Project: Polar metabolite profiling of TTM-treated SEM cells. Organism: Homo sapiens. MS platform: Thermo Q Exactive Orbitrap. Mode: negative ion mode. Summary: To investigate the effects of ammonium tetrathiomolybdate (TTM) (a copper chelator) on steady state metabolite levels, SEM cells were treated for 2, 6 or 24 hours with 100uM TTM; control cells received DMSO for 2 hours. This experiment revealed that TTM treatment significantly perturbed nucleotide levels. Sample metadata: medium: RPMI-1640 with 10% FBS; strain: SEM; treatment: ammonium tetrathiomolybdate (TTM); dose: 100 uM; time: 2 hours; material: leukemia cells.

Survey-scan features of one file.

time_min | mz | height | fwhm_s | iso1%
9.49 | 313.056 | 6.1e5 | 25 | -
9.49 | 425.093 | 5.3e5 | 16 | -
9.49 | 376.088 | 5.2e5 | 24 | -
9.49 | 215.056 | 4.7e5 | 47 | -
9.49 | 178.043 | 4.6e5 | 10 | -
9.49 | 360.093 | 4.3e5 | 24 | -
9.49 | 285.061 | 4.2e5 | 35 | -
9.49 | 345.082 | 3.7e5 | 16 | -
9.49 | 307.056 | 3.5e5 | 9 | -
9.49 | 465.088 | 3.4e5 | 11 | -
9.49 | 427.035 | 3.4e5 | 9 | -
9.49 | 123.045 | 3.2e5 | 9 | -
9.49 | 264.044 | 2.9e5 | 13 | -
9.51 | 74.025 | 3.4e6 | 16 | -
9.51 | 377.072 | 2.7e6 | 30 | -
9.51 | 152.059 | 2.7e6 | 10 | -
9.51 | 214.048 | 2.5e6 | 12 | -
9.51 | 162.040 | 1.8e6 | 13 | -
9.51 | 292.067 | 1.6e6 | 15 | -
9.51 | 240.051 | 1.3e6 | 12 | -
9.51 | 236.077 | 1.2e6 | 38 | -
9.51 | 155.035 | 1.1e6 | 44 | -
9.51 | 311.061 | 1.1e6 | 18 | -
9.51 | 147.043 | 9.7e5 | 12 | -
9.51 | 351.057 | 9.6e5 | 28 | -
9.51 | 345.046 | 8.6e5 | 53 | -
9.51 | 216.051 | 7.9e5 | 20 | -
9.51 | 202.011 | 7.4e5 | 13 | -
9.51 | 241.035 | 6.9e5 | 38 | -
9.51 | 364.087 | 6.6e5 | 35 | -
9.51 | 140.035 | 5.8e5 | 23 | -
9.51 | 278.088 | 5.2e5 | 21 | -
9.51 | 235.009 | 4.9e5 | 11 | -
9.51 | 374.072 | 4.6e5 | 32 | -
9.51 | 324.093 | 4.5e5 | 22 | -
9.51 | 252.014 | 4.5e5 | 22 | -
9.51 | 377.053 | 4.3e5 | 23 | -
9.51 | 364.059 | 3.9e5 | 13 | -
9.51 | 369.046 | 3.2e5 | 50 | -
9.51 | 142.014 | 3.1e5 | 31 | -
9.51 | 403.088 | 3.1e5 | 16 | -
9.51 | 461.093 | 3.1e5 | 25 | -
9.51 | 436.109 | 3.0e5 | 22 | -
9.53 | 183.029 | 1.0e6 | 21 | -
9.53 | 298.056 | 9.2e5 | 20 | -
9.53 | 246.061 | 8.6e5 | 48 | -
9.53 | 288.072 | 8.1e5 | 29 | -
9.53 | 258.061 | 7.0e5 | 18 | -
9.53 | 235.036 | 5.8e5 | 18 | -
9.53 | 254.030 | 4.7e5 | 29 | -
9.53 | 208.046 | 4.7e5 | 8 | -
9.53 | 331.030 | 4.6e5 | 40 | -
9.53 | 352.068 | 4.1e5 | 15 | -
9.53 | 129.092 | 3.9e5 | 80 | -
9.53 | 336.093 | 3.8e5 | 31 | -
9.53 | 253.035 | 3.7e5 | 74 | -
9.53 | 404.083 | 3.7e5 | 21 | -
9.53 | 87.045 | 3.3e5 | 50 | -
9.53 | 290.088 | 3.1e5 | 35 | -
9.53 | 416.083 | 3.1e5 | 11 | -
9.53 | 108.042 | 3.0e5 | 7 | -
9.55 | 262.056 | 3.5e6 | 14 | 18
9.55 | 198.040 | 3.4e6 | 27 | -
9.55 | 393.067 | 2.9e6 | 44 | 13
9.55 | 273.025 | 2.5e6 | 17 | -
9.55 | 426.937 | 2.3e6 | 5 | -
9.55 | 278.068 | 2.0e6 | 9 | 31
9.55 | 351.073 | 1.9e6 | 5 | -
9.55 | 397.964 | 1.5e6 | 5 | -
9.55 | 396.969 | 1.4e6 | 6 | -
9.55 | 329.112 | 1.2e6 | 10 | -
9.55 | 379.068 | 1.2e6 | 20 | -
9.55 | 314.051 | 1.1e6 | 22 | -
9.55 | 272.041 | 1.1e6 | 18 | -
9.55 | 267.014 | 1.1e6 | 28 | -
9.55 | 395.083 | 1.0e6 | 58 | -
9.55 | 315.035 | 1.0e6 | 44 | -
9.55 | 239.019 | 9.8e5 | 17 | -
9.55 | 168.043 | 7.6e5 | 16 | -
9.55 | 139.040 | 6.8e5 | 37 | -
9.55 | 347.043 | 6.5e5 | 15 | -
9.55 | 343.067 | 6.3e5 | 24 | -
9.55 | 283.045 | 5.6e5 | 45 | -
9.55 | 328.067 | 5.1e5 | 54 | -
9.55 | 340.067 | 5.1e5 | 17 | -
9.55 | 248.058 | 5.1e5 | 8 | -
9.55 | 277.072 | 4.9e5 | 7 | -
9.55 | 306.064 | 4.9e5 | 23 | -
9.55 | 200.028 | 4.6e5 | 51 | -
9.55 | 268.046 | 4.5e5 | 33 | -
9.55 | 186.040 | 4.2e5 | 24 | -
9.55 | 303.081 | 4.2e5 | 10 | -
9.55 | 408.114 | 4.0e5 | 31 | -
9.55 | 154.027 | 3.9e5 | 31 | -
9.55 | 283.009 | 3.6e5 | 13 | -
9.55 | 191.056 | 3.5e5 | 38 | -
9.55 | 336.074 | 3.4e5 | 7 | -
9.55 | 249.025 | 3.3e5 | 8 | -
9.57 | 192.051 | 1.9e6 | 36 | -
9.57 | 131.035 | 1.6e6 | 17 | -
9.57 | 218.066 | 1.1e6 | 16 | -
9.57 | 308.079 | 1.1e6 | 9 | -
9.57 | 167.035 | 6.6e5 | 40 | -
9.57 | 276.053 | 6.2e5 | 11 | -
9.57 | 449.093 | 4.9e5 | 40 | -
9.57 | 158.046 | 4.7e5 | 22 | -
9.57 | 220.082 | 4.2e5 | 21 | -
9.57 | 458.039 | 4.1e5 | 37 | -
9.57 | 172.025 | 4.1e5 | 16 | -
9.59 | 234.061 | 2.8e6 | 41 | -
9.59 | 130.051 | 2.2e6 | 10 | -
9.59 | 202.035 | 1.4e6 | 14 | -
9.59 | 137.024 | 6.9e5 | 46 | -
9.59 | 156.030 | 3.7e5 | 23 | -
9.61 | 159.030 | 2.1e6 | 14 | -
9.61 | 115.040 | 1.0e6 | 26 | -
9.61 | 199.170 | 3.6e5 | 137 | -
9.61 | 274.028 | 3.0e5 | 9 | -
9.61 | 278.051 | 2.7e5 | 14 | -
9.63 | 243.050 | 8.1e5 | 58 | -
9.63 | 238.035 | 3.5e5 | 26 | -
9.63 | 160.061 | 3.2e5 | 9 | -
9.63 | 317.112 | 3.1e5 | 6 | -
9.65 | 334.076 | 3.2e6 | 78 | -
9.65 | 332.062 | 1.1e6 | 44 | -
9.65 | 213.040 | 8.2e5 | 25 | -
9.65 | 122.985 | 4.3e5 | 33 | -
9.65 | 280.067 | 2.9e5 | 6 | -
9.65 | 300.048 | 2.5e5 | 8 | -
9.67 | 525.035 | 7.2e5 | 16 | -
9.67 | 78.959 | 5.2e5 | 30 | -
9.67 | 169.050 | 3.8e5 | 37 | -
9.67 | 368.062 | 3.7e5 | 7 | -
9.67 | 280.046 | 2.5e5 | 16 | -
9.67 | 170.046 | 2.3e5 | 7 | -
9.69 | 403.051 | 1.1e6 | 16 | -
9.69 | 686.123 | 1.1e6 | 15 | 33
9.69 | 326.109 | 5.7e5 | 29 | -
9.69 | 415.070 | 3.7e5 | 35 | -
9.69 | 558.064 | 3.3e5 | 8 | -
9.70 | 244.059 | 3.1e6 | 40 | -
9.70 | 137.040 | 2.0e6 | 12 | -
9.70 | 113.024 | 8.5e5 | 78 | -
9.70 | 334.058 | 5.6e5 | 12 | -
9.70 | 152.012 | 4.6e5 | 22 | -
9.70 | 122.024 | 4.5e5 | 76 | -
9.70 | 290.059 | 4.0e5 | 39 | -
9.72 | 334.048 | 2.7e6 | 21 | -
9.72 | 271.056 | 1.2e6 | 13 | -
9.72 | 461.074 | 8.7e5 | 18 | -
9.72 | 398.053 | 8.6e5 | 18 | -
9.72 | 272.054 | 7.5e5 | 12 | -
9.72 | 251.024 | 7.4e5 | 12 | -
9.72 | 435.058 | 4.5e5 | 14 | -
9.72 | 332.030 | 3.3e5 | 7 | -
9.72 | 352.997 | 3.3e5 | 6 | -
9.72 | 393.047 | 2.9e5 | 8 | -
9.72 | 183.062 | 2.7e5 | 21 | -
9.72 | 392.083 | 2.5e5 | 7 | -
9.72 | 446.062 | 2.4e5 | 6 | -
9.72 | 460.077 | 2.4e5 | 9 | -
9.74 | 365.053 | 3.6e6 | 16 | 14
9.74 | 333.027 | 1.5e6 | 12 | -
9.74 | 465.069 | 1.0e6 | 14 | -
9.74 | 362.041 | 5.9e5 | 15 | -
9.74 | 294.993 | 5.5e5 | 13 | -
9.74 | 237.003 | 5.0e5 | 18 | -
9.74 | 493.063 | 4.0e5 | 14 | -
9.74 | 412.034 | 3.9e5 | 15 | -
9.74 | 333.066 | 2.9e5 | 8 | -
9.74 | 464.072 | 2.6e5 | 6 | -
9.76 | 447.058 | 8.7e5 | 17 | -
9.78 | 363.037 | 2.2e6 | 17 | -
9.78 | 72.993 | 8.2e5 | 14 | -
9.78 | 717.064 | 3.4e5 | 12 | -
9.78 | 523.073 | 3.2e5 | 6 | -
9.78 | 422.003 | 3.2e5 | 9 | -
9.78 | 163.113 | 2.4e5 | 15 | -
9.80 | 289.056 | 3.4e6 | 46 | -
9.80 | 309.063 | 3.1e6 | 6 | -
9.80 | 425.002 | 2.3e6 | 12 | 18
9.80 | 390.036 | 1.4e6 | 10 | -
9.80 | 374.086 | 1.2e6 | 16 | -
9.80 | 364.057 | 1.0e6 | 15 | -
9.80 | 118.998 | 1.0e6 | 20 | -
9.80 | 362.053 | 9.1e5 | 13 | -
9.80 | 440.112 | 7.2e5 | 52 | -
9.80 | 396.970 | 6.3e5 | 13 | -
9.80 | 383.046 | 5.3e5 | 10 | -
9.80 | 144.030 | 5.1e5 | 31 | -
9.80 | 502.981 | 4.9e5 | 10 | -
9.80 | 354.046 | 4.1e5 | 40 | -
9.80 | 477.068 | 4.1e5 | 16 | -
9.80 | 361.057 | 4.0e5 | 12 | -
9.80 | 259.984 | 3.6e5 | 17 | -
9.80 | 109.040 | 2.5e5 | 7 | -
9.82 | 405.028 | 2.0e6 | 12 | 15
9.82 | 285.025 | 1.0e6 | 46 | -
9.82 | 566.113 | 9.9e5 | 13 | -
9.82 | 181.014 | 9.2e5 | 51 | -
9.82 | 427.025 | 7.6e5 | 17 | 40
9.82 | 217.016 | 3.2e5 | 9 | -
9.82 | 189.004 | 2.9e5 | 9 | -
9.82 | 372.057 | 2.8e5 | 10 | -
9.84 | 176.056 | 7.4e5 | 46 | -
9.84 | 291.083 | 4.2e5 | 61 | -
9.84 | 446.033 | 2.6e5 | 9 | -
9.84 | 295.056 | 2.4e5 | 10 | -
9.86 | 319.030 | 1.7e6 | 15 | -
9.86 | 363.073 | 1.6e6 | 12 | -
9.86 | 230.030 | 1.3e6 | 21 | -
9.86 | 213.001 | 8.3e5 | 16 | -
9.86 | 75.010 | 5.8e5 | 13 | -
9.88 | 308.079 | 7.4e5 | 24 | -
9.88 | 126.019 | 7.1e5 | 33 | -
9.88 | 97.029 | 6.1e5 | 13 | -
9.88 | 337.041 | 6.0e5 | 36 | -
9.88 | 230.066 | 6.0e5 | 36 | -
9.88 | 381.542 | 4.8e5 | 10 | -
9.88 | 273.072 | 3.8e5 | 17 | -
9.88 | 346.056 | 3.1e5 | 12 | -
9.88 | 225.004 | 2.7e5 | 15 | -
9.88 | 285.061 | 2.3e5 | 8 | -
9.90 | 439.109 | 3.6e6 | 51 | -
9.90 | 125.024 | 3.1e6 | 16 | -
9.90 | 414.067 | 1.7e6 | 46 | -
9.90 | 248.077 | 9.9e5 | 21 | -
9.90 | 160.025 | 7.8e5 | 15 | -
9.90 | 338.089 | 4.5e5 | 21 | -
9.90 | 447.077 | 4.3e5 | 40 | -
9.90 | 368.062 | 3.9e5 | 32 | -
9.90 | 469.083 | 3.8e5 | 10 | -
9.90 | 399.057 | 3.6e5 | 51 | -
9.90 | 209.009 | 3.2e5 | 37 | -
9.90 | 164.063 | 2.9e5 | 9 | -
9.90 | 249.050 | 2.8e5 | 8 | -
9.90 | 279.947 | 2.4e5 | 12 | -
9.90 | 169.050 | 2.3e5 | 10 | -
9.92 | 481.039 | 7.6e5 | 15 | 45
9.92 | 88.040 | 6.1e5 | 16 | -
9.92 | 111.045 | 5.7e5 | 22 | -
9.92 | 486.122 | 3.6e5 | 10 | -
9.92 | 341.108 | 3.2e5 | 10 | -
9.92 | 378.065 | 2.9e5 | 25 | -
9.92 | 75.011 | 2.9e5 | 8 | -
9.92 | 180.030 | 2.6e5 | 15 | -
9.94 | 119.035 | 1.9e6 | 15 | -
9.94 | 116.035 | 4.7e5 | 67 | -
9.94 | 141.055 | 2.2e5 | 6 | -
9.95 | 204.051 | 1.3e6 | 24 | -
9.95 | 218.066 | 8.3e5 | 17 | -
9.95 | 469.119 | 6.7e5 | 17 | -
9.95 | 186.953 | 4.4e5 | 18 | -
9.97 | 222.061 | 3.6e6 | 17 | 10
9.97 | 223.045 | 3.5e6 | 14 | -
9.97 | 256.046 | 1.5e6 | 20 | -
9.97 | 375.074 | 1.3e6 | 17 | -
9.97 | 353.072 | 9.9e5 | 28 | -
9.97 | 303.072 | 9.2e5 | 29 | -
9.97 | 269.030 | 8.5e5 | 28 | -
9.97 | 442.120 | 7.7e5 | 14 | -
9.97 | 166.060 | 6.4e5 | 20 | -
9.97 | 428.064 | 5.7e5 | 15 | -
9.97 | 374.074 | 3.4e5 | 25 | -
9.97 | 236.049 | 3.1e5 | 14 | -
9.97 | 394.099 | 3.0e5 | 6 | -
9.97 | 325.067 | 2.7e5 | 13 | -
9.97 | 310.057 | 2.7e5 | 17 | -
9.99 | 357.046 | 1.7e6 | 23 | 16
9.99 | 329.051 | 1.7e6 | 24 | 15
9.99 | 228.014 | 6.8e5 | 16 | -
9.99 | 145.050 | 6.0e5 | 23 | -
9.99 | 284.041 | 5.2e5 | 28 | -
9.99 | 613.141 | 4.2e5 | 13 | -
9.99 | 336.109 | 3.7e5 | 17 | -
9.99 | 323.028 | 3.4e5 | 6 | -
9.99 | 170.046 | 2.6e5 | 40 | -
9.99 | 266.087 | 2.5e5 | 9 | -
9.99 | 385.041 | 2.4e5 | 22 | -
10.01 | 279.052 | 2.6e6 | 5 | -
10.01 | 287.040 | 2.2e6 | 31 | 15
10.01 | 302.533 | 1.1e6 | 17 | -
10.01 | 220.046 | 8.1e5 | 45 | -
10.01 | 268.030 | 5.2e5 | 20 | -
10.01 | 318.046 | 2.1e5 | 13 | -
10.03 | 337.105 | 1.5e6 | 16 | -
10.03 | 423.077 | 1.3e6 | 31 | -
10.03 | 219.014 | 1.1e6 | 30 | -
10.03 | 397.099 | 5.8e5 | 51 | -
10.03 | 98.025 | 5.2e5 | 68 | -
10.03 | 435.095 | 5.1e5 | 15 | -
10.03 | 163.016 | 4.0e5 | 13 | -
10.03 | 229.054 | 3.9e5 | 14 | -
10.03 | 276.061 | 3.8e5 | 18 | -
10.03 | 263.066 | 3.7e5 | 14 | -
10.03 | 427.109 | 3.7e5 | 16 | -
10.03 | 191.056 | 3.6e5 | 14 | -
10.03 | 390.104 | 2.9e5 | 31 | -
10.03 | 203.067 | 2.6e5 | 9 | -
10.03 | 246.033 | 2.6e5 | 16 | -
10.03 | 446.093 | 2.5e5 | 8 | -
10.03 | 429.067 | 2.5e5 | 6 | -
10.05 | 73.029 | 7.5e5 | 14 | -
10.05 | 347.122 | 7.2e5 | 17 | -
10.05 | 351.102 | 6.2e5 | 16 | -
10.05 | 202.072 | 4.4e5 | 28 | -
10.05 | 348.056 | 4.2e5 | 22 | -
10.05 | 258.038 | 4.0e5 | 8 | -
10.05 | 361.018 | 3.1e5 | 6 | -
10.05 | 87.045 | 2.8e5 | 69 | -
10.05 | 329.120 | 2.5e5 | 10 | -
10.07 | 336.074 | 1.6e6 | 10 | -
10.07 | 393.104 | 3.4e5 | 21 | -
10.07 | 296.041 | 3.2e5 | 18 | -
10.07 | 240.014 | 3.0e5 | 23 | -
10.07 | 434.094 | 2.7e5 | 17 | -
10.07 | 346.007 | 2.4e5 | 6 | -
10.09 | 262.064 | 1.8e6 | 23 | -
10.09 | 186.038 | 7.2e5 | 23 | -
10.09 | 185.045 | 5.8e5 | 80 | -
10.09 | 425.093 | 3.9e5 | 31 | -
10.09 | 453.088 | 3.9e5 | 51 | -
10.09 | 375.092 | 3.7e5 | 24 | -
10.09 | 441.088 | 3.1e5 | 14 | -
10.09 | 467.103 | 3.0e5 | 33 | -
10.09 | 168.991 | 2.8e5 | 6 | -
10.09 | 438.125 | 2.7e5 | 23 | -
10.09 | 156.030 | 2.4e5 | 10 | -
10.09 | 465.088 | 2.3e5 | 18 | -
10.11 | 280.067 | 2.7e6 | 14 | 13
10.11 | 252.072 | 2.4e6 | 15 | -
10.11 | 250.056 | 2.3e6 | 27 | -
10.11 | 290.051 | 1.9e6 | 18 | 27
10.11 | 316.067 | 1.6e6 | 12 | -
10.11 | 303.035 | 1.4e6 | 52 | -
10.11 | 193.014 | 1.2e6 | 12 | -
10.11 | 386.072 | 6.2e5 | 15 | -
10.11 | 225.040 | 6.0e5 | 23 | -
10.11 | 294.082 | 5.1e5 | 29 | -
10.11 | 335.078 | 4.8e5 | 14 | -
10.11 | 400.069 | 3.5e5 | 6 | -
10.11 | 398.072 | 3.2e5 | 16 | -
10.11 | 416.083 | 3.1e5 | 14 | -
10.11 | 360.093 | 2.9e5 | 15 | -
10.13 | 291.072 | 1.4e6 | 10 | -
10.13 | 265.075 | 4.2e5 | 30 | -
10.13 | 218.038 | 3.7e5 | 15 | -
10.13 | 392.083 | 3.2e5 | 33 | -
10.13 | 264.044 | 2.9e5 | 36 | -
10.13 | 404.083 | 2.8e5 | 28 | -
10.15 | 341.072 | 1.8e6 | 28 | 12
10.15 | 406.099 | 3.6e5 | 23 | -
10.15 | 345.082 | 3.0e5 | 8 | -
10.15 | 437.073 | 2.9e5 | 5 | -
10.15 | 220.082 | 2.6e5 | 12 | -
10.17 | 307.047 | 2.6e6 | 5 | -
10.17 | 152.989 | 1.4e6 | 5 | -
10.17 | 308.068 | 1.3e6 | 7 | -
10.17 | 138.986 | 1.0e6 | 7 | -
10.17 | 337.058 | 9.0e5 | 9 | -
10.17 | 379.069 | 6.4e5 | 13 | -
10.17 | 307.030 | 5.7e5 | 29 | -
10.17 | 394.991 | 4.1e5 | 25 | -
10.17 | 201.051 | 4.0e5 | 6 | -
10.17 | 110.991 | 3.1e5 | 20 | -
10.17 | 174.012 | 2.3e5 | 13 | -
10.18 | 189.040 | 1.7e6 | 17 | -
10.18 | 394.986 | 3.4e5 | 19 | -
10.18 | 433.062 | 2.1e5 | 7 | -
10.20 | 380.064 | 1.6e6 | 12 | 21
10.20 | 407.027 | 4.3e5 | 8 | -
10.22 | 173.009 | 3.4e6 | 13 | -
10.22 | 384.057 | 3.3e6 | 18 | 20
10.22 | 111.008 | 8.1e5 | 15 | -
10.22 | 252.998 | 2.3e5 | 7 | -
10.24 | 381.048 | 1.2e6 | 21 | -
10.24 | 444.058 | 7.8e5 | 17 | -
10.24 | 339.057 | 6.3e5 | 32 | -
10.24 | 497.058 | 3.8e5 | 12 | -
10.24 | 347.040 | 2.7e5 | 16 | -
10.24 | 509.058 | 2.6e5 | 25 | -
10.24 | 157.087 | 2.5e5 | 60 | -
10.24 | 103.040 | 2.4e5 | 8 | -
10.26 | 177.040 | 3.3e6 | 24 | 7
10.26 | 393.048 | 3.1e5 | 15 | -
10.26 | 380.051 | 2.6e5 | 16 | -
10.26 | 277.019 | 2.6e5 | 15 | -
10.28 | 282.082 | 1.0e6 | 19 | -
10.28 | 76.012 | 8.6e5 | 15 | -
10.28 | 243.014 | 5.3e5 | 29 | -
10.28 | 350.089 | 4.9e5 | 17 | -
10.28 | 207.004 | 4.4e5 | 6 | -
10.28 | 620.086 | 3.3e5 | 10 | -
10.28 | 163.034 | 2.3e5 | 10 | -
10.28 | 236.049 | 2.1e5 | 23 | -
10.30 | 437.018 | 3.1e6 | 13 | 15
10.30 | 101.024 | 1.7e6 | 23 | -
10.30 | 598.102 | 8.6e5 | 13 | -
10.30 | 459.000 | 6.7e5 | 15 | -
10.30 | 163.032 | 5.1e5 | 32 | -
